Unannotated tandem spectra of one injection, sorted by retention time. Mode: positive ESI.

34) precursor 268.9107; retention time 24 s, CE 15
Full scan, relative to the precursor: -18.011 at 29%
201.159; 100% / 212.885; 73% / 228.890; 62% / 211.892; 60% / 265.843; 60% /
210.876; 58% / 210.888; 56% / 192.999; 53% / 143.131; 51% / 150.913; 49% /
168.928; 47% / 132.904; 44% / 204.909; 42% / 134.905; 40% / 120.954; 40% /
114.059; 36% / 206.824; 36% / 136.905; 33% / 220.881; 33%

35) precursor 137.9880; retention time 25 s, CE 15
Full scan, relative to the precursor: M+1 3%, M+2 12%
132.814; 100%

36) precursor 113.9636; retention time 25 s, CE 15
103.581; 100%

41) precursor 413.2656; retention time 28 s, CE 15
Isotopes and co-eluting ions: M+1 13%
293.824; 100% / 249.837; 81% / 265.924; 59% / 284.805; 56% / 391.949; 53% /
313.881; 51% / 339.827; 44% / 298.277; 41% / 255.879; 39% / 331.957; 36% /
208.880; 31% / 311.800; 31% / 334.153; 29% / 371.822; 29% / 264.814; 27% /
293.226; 27% / 355.763; 24% / 358.764; 23% / 309.839; 21% / 339.795; 21% /
186.063; 20%

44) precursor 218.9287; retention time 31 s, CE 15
188.172; 100% / 209.106; 98% / 107.994; 83% / 116.931; 74% / 103.868; 66% /
118.919; 64% / 154.901; 55% / 118.900; 55% / 140.013; 51% / 192.876; 47% /
164.904; 45% / 171.185; 45% / 178.075; 40% / 204.190; 40% / 136.020; 38% /
140.924; 38% / 120.925; 34% / 132.041; 34% / 143.072; 34% / 133.075; 32% /
139.023; 30%

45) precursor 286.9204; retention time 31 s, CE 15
209.873; 100% / 227.884; 68% / 209.009; 58% / 250.901; 44% / 213.115; 41% /
112.115; 36% / 241.182; 35% / 245.814; 33% / 210.879; 31% / 212.861; 28% /
182.881; 25% / 203.822; 25% / 214.946; 25% / 276.947; 21% / 194.869; 19% /
115.840; 18% / 152.903; 18% / 192.869; 18% / 211.831; 18% / 249.275; 18% /
156.970; 17% / 194.890; 16%

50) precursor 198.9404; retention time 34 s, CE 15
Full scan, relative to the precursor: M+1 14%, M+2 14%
140.917; 100% / 158.943; 36% / 124.939; 31% / 118.967; 30% / 112.923; 29% /
158.926; 29% / 158.930; 25% / 154.923; 24% / 182.965; 23% / 108.962; 21% /
160.021; 18% / 109.964; 17% / 144.980; 17% / 116.986; 16% / 114.961; 16% /
115.054; 15% / 116.975; 13% / 184.960; 12% / 102.942; 11% / 164.987; 11%

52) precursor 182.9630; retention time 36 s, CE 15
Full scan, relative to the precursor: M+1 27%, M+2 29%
126.972; 100% / 140.916; 43% / 116.989; 33% / 114.954; 33% / 107.061; 32% /
100.975; 30% / 139.911; 23% / 120.948; 22% / 158.013; 20% / 144.983; 19% /
127.975; 18% / 112.923; 16% / 114.958; 8%

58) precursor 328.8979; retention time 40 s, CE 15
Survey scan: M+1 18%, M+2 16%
214.058; 100% / 202.887; 74% / 186.912; 49% / 204.886; 36% / 190.911; 24% /
239.004; 21% / 212.854; 18% / 200.042; 18% / 197.953; 17% / 270.915; 17% /
198.063; 17% / 264.851; 17% / 260.844; 16% / 157.151; 15% / 148.040; 14% /
164.933; 12% / 208.012; 12% / 127.019; 12% / 150.016; 12% / 212.862; 11% /
211.995; 10% / 220.933; 10%

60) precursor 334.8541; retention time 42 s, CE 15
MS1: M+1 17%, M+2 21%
186.913; 100% / 180.904; 89% / 164.921; 73% / 200.093; 52% / 280.032; 51% /
290.133; 42% / 214.838; 39% / 213.853; 34% / 158.066; 32% / 136.046; 31% /
179.028; 25% / 288.869; 25% / 196.038; 23% / 156.046; 21% / 215.106; 20% /
277.103; 20% / 201.101; 19% / 238.854; 19% / 154.997; 18% / 166.934; 18% /
153.963; 15% / 174.916; 14%

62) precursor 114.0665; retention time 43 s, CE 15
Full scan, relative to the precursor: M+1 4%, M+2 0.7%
114.066; 100% / 109.966; 17% / 103.140; 11% / 111.027; 10% / 112.012; 10% /
109.898; 8% / 105.963; 8% / 109.060; 7% / 105.043; 6% / 106.016; 6% /
110.995; 6% / 111.990; 6% / 102.936; 6% / 109.949; 5% / 110.133; 5% /
106.103; 4% / 102.878; 4% / 112.088; 4% / 103.903; 4% / 111.860; 4%

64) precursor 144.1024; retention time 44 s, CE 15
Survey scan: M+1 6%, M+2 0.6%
144.102; 100% / 102.055; 2%

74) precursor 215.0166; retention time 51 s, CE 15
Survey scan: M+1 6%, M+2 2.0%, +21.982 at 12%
122.066; 100% / 144.102; 95% / 160.979; 89% / 167.910; 87% / 153.030; 73% /
102.906; 71% / 158.066; 71% / 155.188; 70% / 150.990; 67% / 180.211; 65% /
130.100; 63% / 112.023; 62% / 174.860; 59% / 138.984; 57% / 136.932; 56% /
146.059; 54% / 176.124; 54% / 113.940; 52% / 145.106; 52% / 144.012; 51% /
110.069; 49% / 144.858; 49%

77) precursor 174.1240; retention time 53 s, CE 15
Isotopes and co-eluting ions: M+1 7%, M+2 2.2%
132.051; 100% / 130.063; 88% / 154.813; 71% / 160.074; 67% / 131.087; 62% /
152.875; 46% / 131.067; 42% / 104.049; 40% / 129.072; 38% / 131.059; 35% /
118.921; 31% / 156.103; 31% / 115.057; 29%

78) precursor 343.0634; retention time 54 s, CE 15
197.059; 100% / 164.998; 53% / 206.983; 51% / 152.932; 43% / 302.992; 43% /
152.070; 38% / 110.976; 37% / 176.059; 35% / 225.069; 35% / 134.022; 32% /
163.019; 32% / 170.911; 32% / 128.018; 28% / 214.083; 28% / 190.967; 27% /
215.091; 26% / 166.125; 26% / 112.040; 25% / 239.979; 24% / 260.931; 24% /
115.018; 22% / 176.051; 22%

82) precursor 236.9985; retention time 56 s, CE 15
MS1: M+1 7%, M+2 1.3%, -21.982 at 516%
137.061; 100% / 154.904; 100% / 110.035; 94% / 120.995; 91% / 140.056; 85% /
136.936; 79% / 111.983; 70% / 132.985; 70% / 164.005; 69% / 184.004; 67% /
136.930; 64% / 134.065; 61% / 181.086; 61% / 149.047; 58% / 150.068; 58% /
160.101; 55% / 180.983; 55% / 195.070; 52% / 165.068; 48% / 122.045; 45% /
130.066; 45% / 194.081; 45%

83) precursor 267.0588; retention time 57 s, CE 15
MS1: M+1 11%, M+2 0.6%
110.071; 100% / 208.074; 90% / 121.037; 70% / 182.107; 51% / 181.110; 43% /
253.093; 41% / 190.853; 39% / 139.049; 38% / 164.080; 35% / 192.053; 35% /
136.063; 33% / 113.940; 32% / 164.089; 29% / 134.095; 27% / 111.067; 26% /
136.017; 26% / 206.983; 26% / 141.017; 24% / 209.994; 24% / 223.085; 24% /
158.074; 23% / 206.005; 23%

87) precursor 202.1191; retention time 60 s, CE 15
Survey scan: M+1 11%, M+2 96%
154.070; 100% / 128.064; 92% / 174.123; 75% / 122.974; 73% / 157.091; 73% /
131.068; 70% / 130.063; 67% / 138.056; 67% / 125.008; 65% / 132.014; 65% /
144.078; 60% / 109.031; 58% / 177.094; 58% / 202.119; 55% / 178.051; 52% /
190.852; 52% / 137.071; 50% / 141.103; 49% / 150.992; 48% / 120.011; 45% /
186.094; 45% / 100.021; 42%

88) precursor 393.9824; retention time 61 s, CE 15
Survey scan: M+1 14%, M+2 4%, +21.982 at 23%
201.955; 100% / 101.977; 99% / 111.960; 78% / 131.951; 77% / 145.967; 71% /
202.958; 42% / 213.046; 37% / 143.987; 34% / 173.956; 34% / 113.947; 33% /
139.958; 30% / 153.987; 23% / 306.088; 22% / 154.981; 21% / 184.951; 21% /
304.904; 21% / 103.954; 21% / 127.956; 21% / 184.093; 20% / 200.024; 20% /
122.991; 20% / 245.979; 19%

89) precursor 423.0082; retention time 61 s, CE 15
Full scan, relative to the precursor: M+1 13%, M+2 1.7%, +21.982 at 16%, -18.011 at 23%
124.990; 100% / 168.981; 35% / 186.993; 32% / 150.969; 24% / 125.994; 14% /
231.082; 12% / 151.975; 10% / 140.017; 10% / 245.058; 9% / 123.979; 8% /
201.954; 8% / 112.006; 8% / 114.037; 7% / 215.053; 7% / 128.983; 7% /
352.391; 7% / 302.047; 7% / 275.026; 7% / 106.980; 6% / 366.125; 6% /
170.027; 6% / 197.054; 6%

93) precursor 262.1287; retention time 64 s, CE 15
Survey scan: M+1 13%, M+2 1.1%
115.968; 100% / 262.132; 90% / 103.054; 69% / 221.000; 59% / 144.053; 57% /
111.981; 51% / 219.041; 47% / 112.898; 47% / 176.055; 46% / 180.067; 45% /
225.805; 42% / 198.979; 40% / 171.079; 38% / 128.014; 36% / 104.052; 35% /
117.995; 35% / 155.953; 35% / 173.081; 34% / 111.010; 30% / 132.012; 30% /
132.905; 30% / 181.065; 30%

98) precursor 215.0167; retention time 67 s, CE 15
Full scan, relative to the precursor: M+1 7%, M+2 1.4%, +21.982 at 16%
106.062; 100% / 158.084; 96% / 137.069; 85% / 136.931; 74% / 112.078; 72% /
143.839; 68% / 194.133; 66% / 139.005; 65% / 176.102; 64% / 160.108; 57% /
165.129; 57% / 184.951; 55% / 136.073; 51% / 150.017; 51% / 128.052; 49% /
114.104; 45% / 158.117; 43% / 101.023; 43% / 124.993; 42% / 154.007; 42% /
112.073; 38% / 172.873; 38%

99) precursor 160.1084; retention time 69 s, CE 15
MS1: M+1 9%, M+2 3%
100.077; 100% / 160.109; 75% / 119.034; 60% / 143.072; 49% / 147.033; 32% /
101.058; 31% / 148.077; 29% / 125.073; 26% / 119.038; 20%

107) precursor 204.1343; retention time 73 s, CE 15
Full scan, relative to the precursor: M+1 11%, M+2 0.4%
160.099; 100% / 133.078; 95% / 159.135; 87% / 135.088; 84% / 151.057; 84% /
119.061; 76% / 150.022; 68% / 158.130; 61% / 147.901; 58% / 114.997; 55% /
161.059; 55% / 204.138; 55% / 127.086; 53% / 119.047; 50% / 121.011; 50% /
130.067; 50% / 138.966; 50% / 136.933; 47% / 158.045; 42% / 158.119; 42% /
121.065; 39% / 161.065; 39%

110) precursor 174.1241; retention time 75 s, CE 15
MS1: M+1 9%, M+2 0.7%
174.125; 100% / 144.102; 18% / 104.123; 14% / 129.095; 14% / 118.922; 14% /
102.939; 13% / 100.931; 11% / 149.985; 11% / 145.027; 10% / 117.153; 10% /
139.002; 10% / 148.050; 8% / 122.072; 7% / 125.150; 7% / 146.097; 7% /
130.049; 5%

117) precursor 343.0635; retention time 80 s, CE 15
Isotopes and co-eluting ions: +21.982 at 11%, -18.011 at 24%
197.005; 100% / 247.045; 74% / 136.017; 72% / 135.032; 65% / 138.092; 59% /
158.056; 59% / 175.128; 59% / 132.045; 57% / 205.026; 56% / 128.003; 54% /
244.838; 54% / 114.069; 52% / 150.088; 52% / 160.976; 52% / 339.082; 52% /
248.972; 50% / 108.061; 48% / 233.008; 48% / 136.040; 46% / 152.056; 46% /
176.887; 46% / 185.957; 46%

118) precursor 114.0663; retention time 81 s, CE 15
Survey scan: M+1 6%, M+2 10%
114.067; 100%

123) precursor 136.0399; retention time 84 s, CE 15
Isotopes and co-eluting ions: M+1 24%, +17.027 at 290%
120.021; 100% / 126.575; 48% / 119.035; 23%

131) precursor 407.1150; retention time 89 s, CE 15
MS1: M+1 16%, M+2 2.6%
231.085; 100% / 393.192; 32% / 113.986; 27% / 189.045; 25% / 108.044; 24% /
113.974; 24% / 238.029; 21% / 199.027; 21% / 190.065; 19% / 154.967; 18% /
212.140; 18% / 154.072; 18% / 136.929; 16% / 173.079; 16% / 291.809; 15% /
331.070; 15% / 105.035; 14% / 221.130; 14% / 297.092; 14% / 315.989; 14% /
361.080; 14% / 205.788; 13%

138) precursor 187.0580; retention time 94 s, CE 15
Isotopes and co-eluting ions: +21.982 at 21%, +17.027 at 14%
128.029; 100% / 141.069; 65% / 161.132; 59% / 145.088; 44% / 124.075; 39% /
144.078; 39%

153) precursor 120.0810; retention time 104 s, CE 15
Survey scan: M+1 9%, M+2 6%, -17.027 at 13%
103.055; 100% / 120.079; 64% / 104.050; 62%

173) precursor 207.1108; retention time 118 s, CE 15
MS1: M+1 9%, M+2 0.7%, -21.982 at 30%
132.045; 100% / 160.040; 32% / 133.048; 15% / 178.050; 10% / 104.051; 10% /
207.112; 6% / 161.043; 4% / 193.106; 2% / 179.054; 2% / 106.065; 2%

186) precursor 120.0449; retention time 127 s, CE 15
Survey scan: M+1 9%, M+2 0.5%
103.053; 100%

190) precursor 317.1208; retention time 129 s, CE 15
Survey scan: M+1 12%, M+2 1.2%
317.121; 100% / 195.094; 8% / 143.069; 6% / 223.160; 6% / 111.081; 6% /
109.064; 6% / 115.056; 6% / 172.093; 5% / 107.051; 5% / 131.051; 5% /
154.056; 5% / 169.080; 5% / 125.060; 5% / 158.063; 4% / 181.106; 4% /
119.052; 4% / 245.101; 4% / 105.070; 3% / 299.109; 3% / 113.074; 3% /
166.086; 3% / 142.148; 3%

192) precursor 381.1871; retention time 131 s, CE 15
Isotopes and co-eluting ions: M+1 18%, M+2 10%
207.100; 100% / 209.116; 47% / 205.083; 26% / 207.069; 24% / 133.101; 16% /
160.077; 15% / 149.059; 15% / 110.074; 15% / 119.051; 14% / 206.084; 14% /
204.027; 13% / 120.083; 13% / 185.043; 11% / 136.078; 10% / 143.061; 10% /
167.050; 10% / 301.123; 10% / 149.055; 10% / 356.786; 10% / 144.046; 10% /
145.031; 10% / 217.037; 10%

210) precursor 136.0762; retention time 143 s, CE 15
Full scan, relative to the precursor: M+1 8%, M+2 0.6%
136.077; 100% / 123.069; 50%

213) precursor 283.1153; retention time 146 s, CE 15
283.114; 100% / 144.080; 95% / 220.093; 44% / 174.089; 43% / 167.059; 36% /
151.040; 33% / 127.056; 33% / 225.267; 33% / 184.104; 32% / 150.000; 31% /
153.069; 30% / 173.029; 26% / 189.093; 25% / 188.964; 25% / 131.035; 23% /
242.055; 23% / 270.273; 23% / 174.094; 23% / 157.093; 22% / 126.059; 22% /
109.028; 21% / 110.974; 20%

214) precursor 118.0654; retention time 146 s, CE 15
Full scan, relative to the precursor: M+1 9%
118.065; 100% / 118.165; 66%

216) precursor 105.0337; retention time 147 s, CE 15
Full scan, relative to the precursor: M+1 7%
104.107; 100%

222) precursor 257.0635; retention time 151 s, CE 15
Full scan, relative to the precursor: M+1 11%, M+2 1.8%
177.972; 100% / 195.981; 13% / 175.974; 11% / 117.070; 8% / 119.086; 8% /
121.983; 7% / 212.068; 7% / 239.120; 7% / 178.972; 7% / 196.987; 7% /
192.104; 6% / 177.057; 6% / 131.966; 6% / 100.027; 6% / 178.107; 6% /
215.114; 6% / 133.033; 6% / 176.963; 6% / 199.929; 6% / 137.027; 6% /
155.088; 6% / 199.082; 5%

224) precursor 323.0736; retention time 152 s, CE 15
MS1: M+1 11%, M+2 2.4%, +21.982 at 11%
245.042; 100% / 105.071; 87% / 309.975; 87% / 277.813; 85% / 119.086; 82% /
147.080; 77% / 187.082; 77% / 237.081; 73% / 154.123; 72% / 294.881; 70% /
107.014; 63% / 209.128; 63% / 179.096; 62% / 205.088; 62% / 207.077; 62% /
288.760; 62% / 120.079; 56% / 168.078; 56% / 177.150; 56% / 210.098; 56% /
119.050; 55% / 310.055; 55%

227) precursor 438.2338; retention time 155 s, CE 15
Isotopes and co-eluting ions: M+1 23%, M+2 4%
288.077; 100% / 263.122; 90% / 141.100; 82% / 145.102; 78% / 176.999; 69% /
394.970; 65% / 110.071; 64% / 205.088; 61% / 337.992; 60% / 105.070; 58% /
248.748; 57% / 220.105; 57% / 261.058; 54% / 265.135; 52% / 133.982; 49% /
222.050; 48% / 363.076; 48% / 347.932; 47% / 191.235; 46% / 396.069; 46% /
237.018; 45% / 141.068; 43%

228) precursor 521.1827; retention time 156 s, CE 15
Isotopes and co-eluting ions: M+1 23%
345.158; 100% / 408.153; 95% / 424.258; 84% / 345.144; 78% / 138.056; 77% /
210.049; 77% / 395.271; 77% / 346.163; 71% / 265.056; 66% / 274.201; 66% /
116.963; 65% / 345.134; 64% / 204.078; 60% / 346.096; 55% / 310.113; 54% /
396.876; 54% / 131.083; 52% / 257.143; 52% / 419.134; 52% / 170.092; 51% /
269.136; 51% / 279.155; 51%

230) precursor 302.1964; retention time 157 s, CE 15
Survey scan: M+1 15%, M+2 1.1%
302.197; 100% / 144.099; 13% / 205.057; 10% / 144.106; 10% / 241.096; 9% /
153.018; 9% / 123.053; 9% / 128.061; 9% / 119.855; 8% / 233.736; 8% /
228.883; 8% / 149.009; 8% / 243.126; 7% / 267.957; 7% / 141.073; 7% /
199.086; 7% / 129.071; 7% / 214.061; 7% / 163.978; 6% / 203.071; 6% /
290.102; 6% / 197.167; 6%

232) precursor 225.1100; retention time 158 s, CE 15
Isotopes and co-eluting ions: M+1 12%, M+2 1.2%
225.109; 100% / 124.006; 22% / 143.077; 17% / 124.022; 13% / 123.083; 12% /
118.070; 11% / 124.080; 11% / 118.919; 11% / 189.024; 11% / 152.107; 10% /
133.982; 10% / 119.989; 9% / 172.902; 9% / 178.041; 9% / 127.008; 9% /
134.984; 9% / 159.118; 8% / 190.934; 8% / 131.047; 8% / 113.106; 7% /
122.082; 7% / 182.074; 7%

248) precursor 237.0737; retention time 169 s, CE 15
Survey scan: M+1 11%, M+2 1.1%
107.050; 100% / 178.132; 89% / 103.053; 88% / 165.070; 82% / 130.064; 69% /
190.223; 68% / 191.032; 64% / 177.126; 59% / 171.899; 55% / 209.861; 50% /
109.022; 49% / 138.854; 47% / 139.068; 45% / 157.872; 45% / 173.794; 43% /
225.021; 43% / 116.109; 42% / 205.892; 42% / 225.074; 42% / 129.072; 41% /
237.073; 41% / 116.048; 41%

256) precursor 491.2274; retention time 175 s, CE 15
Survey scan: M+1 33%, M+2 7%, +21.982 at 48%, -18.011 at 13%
265.040; 100% / 121.066; 83% / 232.059; 79% / 305.152; 79% / 176.999; 78% /
451.116; 78% / 167.039; 70% / 236.051; 70% / 318.255; 70% / 182.070; 68% /
455.729; 67% / 112.014; 65% / 203.071; 65% / 342.148; 65% / 442.218; 62% /
337.070; 57% / 163.992; 56% / 168.980; 56% / 271.095; 56% / 432.868; 56% /
371.220; 54% / 182.023; 51%

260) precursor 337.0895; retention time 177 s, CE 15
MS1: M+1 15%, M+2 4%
119.911; 100% / 177.023; 83% / 278.091; 82% / 188.178; 78% / 142.017; 68% /
244.936; 66% / 132.047; 63% / 231.865; 60% / 257.073; 60% / 317.831; 60% /
133.042; 58% / 177.962; 54% / 204.811; 54% / 133.062; 52% / 198.128; 52% /
299.003; 52% / 107.050; 52% / 135.044; 49% / 184.078; 49% / 309.708; 49% /
192.996; 49% / 152.073; 48%

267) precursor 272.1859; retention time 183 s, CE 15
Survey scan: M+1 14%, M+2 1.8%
213.110; 100% / 170.061; 95% / 180.069; 91% / 184.074; 89% / 187.005; 84% /
185.064; 80% / 189.088; 77% / 188.040; 68% / 191.941; 68% / 183.112; 66% /
165.073; 64% / 189.009; 61% / 192.910; 61% / 148.120; 56% / 188.011; 55% /
130.063; 52% / 148.908; 52% / 191.091; 52% / 214.128; 52% / 132.973; 50% /
236.037; 50% / 120.997; 48%

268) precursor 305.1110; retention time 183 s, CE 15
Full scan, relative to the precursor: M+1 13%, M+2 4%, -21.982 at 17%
237.046; 100% / 225.044; 78% / 274.015; 71% / 141.022; 65% / 263.118; 60% /
192.035; 58% / 151.000; 53% / 213.077; 53% / 163.121; 51% / 165.996; 51% /
172.863; 51% / 180.071; 51% / 105.071; 49% / 117.055; 49% / 112.024; 47% /
190.138; 47% / 133.102; 45% / 221.000; 45% / 174.092; 44% / 247.107; 44% /
124.008; 42% / 154.997; 42%

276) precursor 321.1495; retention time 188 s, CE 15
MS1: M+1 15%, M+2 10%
221.087; 100% / 208.940; 96% / 147.998; 85% / 155.086; 83% / 131.051; 81% /
122.059; 81% / 250.897; 67% / 250.987; 65% / 122.065; 64% / 219.070; 63% /
274.150; 61% / 283.069; 61% / 161.064; 59% / 264.182; 59% / 100.970; 57% /
177.022; 53% / 146.816; 48% / 222.228; 48% / 287.859; 48% / 219.868; 46% /
261.094; 44% / 275.113; 44%

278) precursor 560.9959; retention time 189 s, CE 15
291.149; 100% / 415.422; 85% / 183.150; 82% / 430.951; 81% / 543.317; 77% /
361.856; 74% / 227.115; 72% / 469.183; 72% / 112.863; 68% / 512.139; 66% /
543.332; 63% / 556.217; 60% / 226.165; 59% / 514.251; 59% / 269.063; 58% /
270.265; 56% / 456.108; 56% / 268.162; 55% / 304.698; 55% / 533.451; 54% /
539.719; 54% / 175.120; 52%

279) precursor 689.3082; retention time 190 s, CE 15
689.312; 100% / 132.079; 42% / 661.688; 34% / 683.718; 28% / 675.491; 27% /
622.676; 26% / 659.472; 25% / 418.087; 24% / 120.081; 22% / 170.062; 21% /
654.291; 21% / 682.291; 21% / 666.888; 21% / 342.196; 20% / 136.075; 19% /
598.292; 18% / 209.111; 17% / 227.152; 17% / 475.178; 17% / 665.942; 17% /
197.104; 17% / 641.507; 17%

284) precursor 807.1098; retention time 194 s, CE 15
760.033; 100% / 760.379; 69% / 792.913; 58% / 760.695; 46% / 549.304; 41% /
760.368; 37% / 151.041; 31% / 167.037; 29% / 694.341; 29% / 121.029; 28% /
732.062; 23% / 292.103; 21% / 268.835; 21% / 570.632; 21% / 627.488; 20% /
304.832; 20% / 395.858; 20% / 252.819; 19% / 453.498; 19% / 620.078; 19% /
738.370; 19% / 413.312; 19%

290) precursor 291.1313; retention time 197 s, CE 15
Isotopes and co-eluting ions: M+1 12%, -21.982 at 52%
291.132; 100% / 217.092; 34% / 147.999; 28% / 209.268; 26% / 143.082; 23% /
115.057; 22% / 176.788; 20% / 175.120; 18% / 131.044; 17% / 228.241; 17% /
286.173; 17% / 288.063; 17% / 260.794; 16% / 273.146; 16% / 155.063; 15% /
205.088; 15% / 168.868; 15% / 156.013; 14% / 240.977; 14% / 111.000; 14% /
178.851; 14% / 140.011; 14%

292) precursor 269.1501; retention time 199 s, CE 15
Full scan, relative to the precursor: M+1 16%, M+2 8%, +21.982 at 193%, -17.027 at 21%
130.049; 100% / 157.100; 25% / 150.914; 24% / 167.915; 23% / 253.089; 22% /
105.063; 20% / 123.078; 20% / 205.051; 19% / 130.068; 19% / 115.041; 18% /
132.046; 17% / 167.065; 16% / 166.006; 16% / 212.871; 16% / 170.083; 16% /
117.067; 15% / 146.060; 14% / 197.098; 14% / 205.056; 14% / 149.023; 13% /
156.068; 13% / 175.007; 13%

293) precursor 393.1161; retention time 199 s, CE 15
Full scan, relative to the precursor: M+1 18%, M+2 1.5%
234.080; 100% / 125.097; 74% / 217.045; 69% / 193.125; 62% / 194.997; 62% /
230.073; 58% / 143.106; 55% / 322.084; 53% / 225.121; 52% / 293.833; 48% /
173.093; 45% / 182.062; 45% / 322.201; 45% / 344.105; 45% / 149.023; 42% /
117.992; 41% / 128.111; 41% / 186.011; 41% / 171.134; 41% / 137.976; 40% /
149.042; 40% / 151.076; 40%

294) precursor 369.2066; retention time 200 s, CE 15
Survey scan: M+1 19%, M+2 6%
100.074; 100% / 189.054; 76% / 151.045; 59% / 222.038; 58% / 149.014; 57% /
178.969; 57% / 199.991; 54% / 185.025; 53% / 255.082; 53% / 230.050; 51% /
295.124; 51% / 153.053; 50% / 330.101; 49% / 130.069; 47% / 157.014; 47% /
189.023; 45% / 193.987; 43% / 301.018; 43% / 208.073; 42% / 191.108; 41% /
283.087; 41% / 344.824; 39%

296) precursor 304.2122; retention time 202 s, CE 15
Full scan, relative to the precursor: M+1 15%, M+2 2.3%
304.211; 100% / 270.130; 14% / 145.105; 14% / 182.053; 13% / 144.102; 12% /
189.057; 12% / 244.192; 9% / 301.698; 9% / 144.106; 9% / 227.125; 8% /
156.204; 8% / 185.227; 8% / 209.870; 8% / 287.184; 8% / 296.258; 8% /
129.080; 7% / 157.960; 7% / 271.086; 7% / 129.076; 7% / 158.060; 7% /
150.027; 7% / 140.913; 7%

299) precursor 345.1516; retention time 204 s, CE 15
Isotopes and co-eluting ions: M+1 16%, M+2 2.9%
345.152; 100% / 266.999; 4% / 275.066; 3% / 130.065; 3% / 137.098; 2% /
257.108; 2% / 207.990; 2% / 220.020; 2% / 212.924; 2% / 159.081; 2% /
246.862; 2% / 203.083; 2% / 207.077; 2% / 269.143; 2% / 214.972; 2% /
184.075; 2% / 241.016; 2% / 201.021; 2% / 255.124; 2% / 138.038; 2% /
241.104; 2% / 254.242; 2%

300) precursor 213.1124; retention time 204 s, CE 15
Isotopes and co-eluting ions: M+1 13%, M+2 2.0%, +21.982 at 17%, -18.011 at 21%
172.078; 100% / 117.072; 52% / 148.076; 48% / 166.125; 48% / 152.066; 43% /
143.075; 41% / 147.010; 38% / 138.090; 36% / 153.070; 36% / 139.100; 32% /
197.096; 32% / 187.109; 27% / 157.100; 26% / 167.038; 26% / 180.082; 25% /
155.083; 23% / 165.070; 23% / 196.075; 23% / 159.082; 22% / 171.995; 21% /
115.965; 20% / 167.061; 17%

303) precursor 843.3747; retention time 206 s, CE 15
843.377; 100% / 836.634; 11% / 839.613; 7% / 839.626; 7% / 819.037; 7% /
805.139; 6% / 813.819; 6% / 839.359; 6% / 836.123; 6% / 465.113; 6% /
159.093; 6% / 797.366; 5% / 838.978; 5% / 804.883; 5% / 749.837; 5% /
827.626; 4% / 664.567; 4% / 832.871; 4% / 838.360; 4% / 834.623; 4% /
747.337; 4% / 832.613; 4%

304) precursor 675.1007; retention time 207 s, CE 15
671.289; 100% / 669.901; 91% / 675.099; 82% / 666.107; 77% / 652.687; 73% /
666.307; 70% / 663.100; 65% / 669.100; 50% / 120.080; 47% / 669.300; 47% /
653.485; 42% / 671.299; 42% / 142.062; 39% / 483.568; 39% / 159.096; 38% /
655.109; 37% / 671.485; 36% / 660.910; 35% / 669.712; 34% / 311.103; 32% /
470.209; 31% / 421.727; 31%

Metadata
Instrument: Waters SYNAPT G2-S
